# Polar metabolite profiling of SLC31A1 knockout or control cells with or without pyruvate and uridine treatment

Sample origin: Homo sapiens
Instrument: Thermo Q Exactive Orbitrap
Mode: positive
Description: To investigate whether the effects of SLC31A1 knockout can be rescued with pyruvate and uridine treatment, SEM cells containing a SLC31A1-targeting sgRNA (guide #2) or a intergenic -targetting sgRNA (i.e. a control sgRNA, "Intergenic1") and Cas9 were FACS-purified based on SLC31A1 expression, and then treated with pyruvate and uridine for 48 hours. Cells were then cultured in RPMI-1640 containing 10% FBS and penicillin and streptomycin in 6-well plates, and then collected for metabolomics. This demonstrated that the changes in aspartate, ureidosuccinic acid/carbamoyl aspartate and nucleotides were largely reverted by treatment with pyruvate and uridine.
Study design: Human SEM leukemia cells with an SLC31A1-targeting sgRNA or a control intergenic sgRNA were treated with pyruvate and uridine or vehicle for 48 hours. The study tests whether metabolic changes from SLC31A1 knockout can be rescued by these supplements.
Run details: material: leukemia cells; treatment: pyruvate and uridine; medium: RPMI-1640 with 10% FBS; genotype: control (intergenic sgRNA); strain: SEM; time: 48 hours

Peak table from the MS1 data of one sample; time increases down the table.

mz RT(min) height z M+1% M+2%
167.024 2.50 8.0e4 - - -
425.073 2.50 7.9e4 - - -
217.107 2.50 6.2e4 - - -
664.454 2.50 5.6e4 - - -
147.055 2.50 5.4e4 - - -
221.055 2.50 4.9e4 - - -
136.063 2.53 2.9e5 - - -
213.123 2.53 1.0e5 - - -
183.113 2.53 8.7e4 - - -
371.107 2.53 7.7e4 - - -
181.097 2.53 7.5e4 - - -
348.083 2.53 6.0e4 - - -
160.075 2.53 5.2e4 - - -
295.091 2.55 1.3e5 - - -
89.059 2.55 1.2e5 - - -
167.138 2.55 7.2e4 - - -
84.064 2.55 5.5e4 - - -
130.086 2.58 2.5e5 - - -
283.029 2.58 2.1e5 - - -
266.113 2.58 1.4e5 - - -
222.076 2.58 5.5e4 - - -
277.081 2.58 5.1e4 - - -
347.079 2.60 3.6e5 - - -
388.056 2.60 1.9e5 - - -
167.075 2.60 1.6e5 - - -
421.134 2.60 1.5e5 - - -
174.112 2.60 5.6e4 - - -
280.100 2.63 1.1e5 - - -
197.044 2.63 8.7e4 - - -
268.960 2.63 7.1e4 - - -
165.048 2.63 6.0e4 - - -
221.092 2.63 5.9e4 - - -
135.055 2.65 8.6e4 - - -
249.087 2.65 7.4e4 - - -
227.066 2.65 7.3e4 - - -
155.118 2.65 5.9e4 - - -
506.085 2.65 5.8e4 - - -
219.057 2.65 5.3e4 - - -
120.065 2.68 2.4e5 - - -
298.096 2.68 1.9e5 - - -
152.082 2.68 9.5e4 - - -
88.112 2.68 5.7e4 - - -
184.097 2.68 5.6e4 - - -
309.107 2.68 5.6e4 - - -
450.095 2.68 5.2e4 - - -
250.118 2.70 3.2e5 - - -
332.330 2.70 1.7e5 - - -
188.055 2.70 1.4e5 - - -
283.092 2.70 1.1e5 - - -
341.042 2.70 9.3e4 - - -
228.086 2.70 8.6e4 - - -
151.050 2.70 7.6e4 - - -
442.036 2.70 6.3e4 - - -
265.070 2.70 5.7e4 - - -
100.076 2.70 5.7e4 - - -
206.066 2.70 5.6e4 - - -
128.051 2.73 2.7e5 - - -
111.055 2.73 2.5e5 - - -
170.100 2.73 1.8e5 - - -
118.050 2.73 1.2e5 - - -
478.090 2.73 9.0e4 - - -
355.063 2.73 7.8e4 - - -
194.084 2.73 6.6e4 - - -
142.086 2.73 5.7e4 - - -
134.081 2.75 2.9e5 - - -
268.129 2.75 2.8e5 - - -
166.104 2.75 1.9e5 - - -
208.154 2.75 1.9e5 - - -
554.104 2.75 1.6e5 - - -
194.117 2.75 1.1e5 - - -
166.088 2.75 1.1e5 - - -
131.060 2.75 1.1e5 - - -
229.070 2.75 9.1e4 - - -
157.170 2.75 8.8e4 - - -
209.092 2.75 8.6e4 - - -
148.063 2.75 8.2e4 - - -
168.104 2.75 8.1e4 - - -
199.071 2.75 7.5e4 - - -
351.165 2.75 7.4e4 - - -
233.915 2.75 7.2e4 - - -
90.055 2.75 6.5e4 - - -
241.154 2.75 5.9e4 - - -
235.913 2.75 5.4e4 - - -
304.299 2.78 4.1e5 1 25 -
162.102 2.78 2.9e5 - - -
196.060 2.78 2.5e5 - - -
278.074 2.78 1.4e5 - - -
281.112 2.78 1.1e5 - - -
168.101 2.78 9.0e4 - - -
339.081 2.78 8.7e4 - - -
391.073 2.78 6.2e4 - - -
385.068 2.78 6.0e4 - - -
167.094 2.80 3.3e5 - - -
146.980 2.80 3.3e5 - - -
74.060 2.80 1.4e5 - - -
299.086 2.80 1.3e5 - - -
166.040 2.80 8.8e4 - - -
128.143 2.80 7.7e4 - - -
761.985 2.80 6.6e4 - - -
146.081 2.80 6.2e4 - - -
185.128 2.80 6.1e4 - - -
194.092 2.80 5.8e4 - - -
314.180 2.80 5.3e4 - - -
263.102 2.80 4.3e4 - - -
197.092 2.83 2.7e5 - - -
278.113 2.83 2.1e5 - - -
273.060 2.83 1.7e5 - - -
212.055 2.83 1.6e5 - - -
202.180 2.83 1.3e5 - - -
238.118 2.83 7.0e4 - - -
126.074 2.83 5.8e4 - - -
524.096 2.85 1.6e5 - - -
141.055 2.85 1.3e5 - - -
475.073 2.85 9.8e4 - - -
341.116 2.85 6.5e4 - - -
349.109 2.85 5.6e4 - - -
233.092 2.85 5.4e4 - - -
168.065 2.88 3.8e5 - - -
188.128 2.88 9.8e4 - - -
171.065 2.88 6.6e4 - - -
103.955 2.88 6.5e4 - - -
237.087 2.88 6.4e4 - - -
216.050 2.88 6.3e4 - - -
228.098 2.88 5.8e4 - - -
170.092 2.90 1.2e5 - - -
313.143 2.90 6.5e4 - - -
161.165 2.90 6.4e4 - - -
154.044 2.90 5.5e4 - - -
153.091 2.90 5.4e4 - - -
154.050 2.90 5.2e4 - - -
236.103 2.90 4.9e4 - - -
104.070 2.93 3.5e5 - - -
271.092 2.93 3.0e5 - - -
166.105 2.93 2.0e5 - - -
215.139 2.93 1.4e5 - - -
192.086 2.93 1.4e5 - - -
142.123 2.93 7.7e4 - - -
213.160 2.93 7.1e4 - - -
547.059 2.93 6.3e4 - - -
111.092 2.93 6.1e4 - - -
170.045 2.95 2.7e5 - - -
188.092 2.95 2.1e5 - - -
170.117 2.95 2.1e5 - - -
498.879 2.95 2.0e5 - - -
253.082 2.95 1.6e5 - - -
280.128 2.95 1.5e5 - - -
185.044 2.95 1.3e5 - - -
294.108 2.95 1.1e5 - - -
472.913 2.95 8.6e4 - - -
298.139 2.95 7.5e4 - - -
164.082 2.95 7.2e4 - - -
365.093 2.95 6.3e4 - - -
160.097 2.95 5.7e4 - - -
184.084 2.98 1.5e5 - - -
172.060 2.98 1.4e5 - - -
626.009 2.98 1.1e5 - - -
225.087 2.98 8.7e4 - - -
164.067 2.98 7.9e4 - - -
224.103 2.98 6.7e4 - - -
114.055 2.98 6.0e4 - - -
88.112 2.98 5.9e4 - - -
136.087 3.00 3.1e5 - - -
340.112 3.00 3.1e5 - - -
218.102 3.00 1.8e5 - - -
140.071 3.00 1.5e5 - - -
198.076 3.00 1.2e5 - - -
128.071 3.00 1.1e5 - - -
444.378 3.00 6.7e4 - - -
455.085 3.00 5.0e4 - - -
239.102 3.02 2.6e5 - - -
296.123 3.02 1.6e5 - - -
243.112 3.02 1.6e5 - - -
182.092 3.02 1.2e5 - - -
644.063 3.02 1.0e5 - - -
212.103 3.02 8.6e4 - - -
900.854 3.02 8.3e4 - - -
484.900 3.02 7.0e4 - - -
257.113 3.02 6.5e4 - - -
240.086 3.02 6.4e4 - - -
97.076 3.02 5.8e4 - - -
910.845 3.05 2.5e5 1 38 46
303.070 3.05 1.6e5 - - -
287.123 3.05 1.3e5 - - -
187.071 3.05 1.1e5 - - -
229.154 3.05 1.0e5 - - -
250.093 3.05 7.5e4 - - -
721.501 3.05 7.2e4 - - -
255.108 3.05 6.1e4 - - -
279.058 3.07 2.7e5 - - -
267.097 3.07 1.3e5 - - -
548.010 3.07 1.0e5 - - -
905.889 3.10 2.4e5 1 42 41
894.845 3.10 1.8e5 - - -
211.071 3.10 1.6e5 - - -
255.097 3.10 1.3e5 - - -
246.170 3.10 1.1e5 - - -
532.014 3.10 9.2e4 - - -
142.050 3.10 7.2e4 - - -
97.102 3.10 6.7e4 - - -
230.102 3.10 5.2e4 - - -
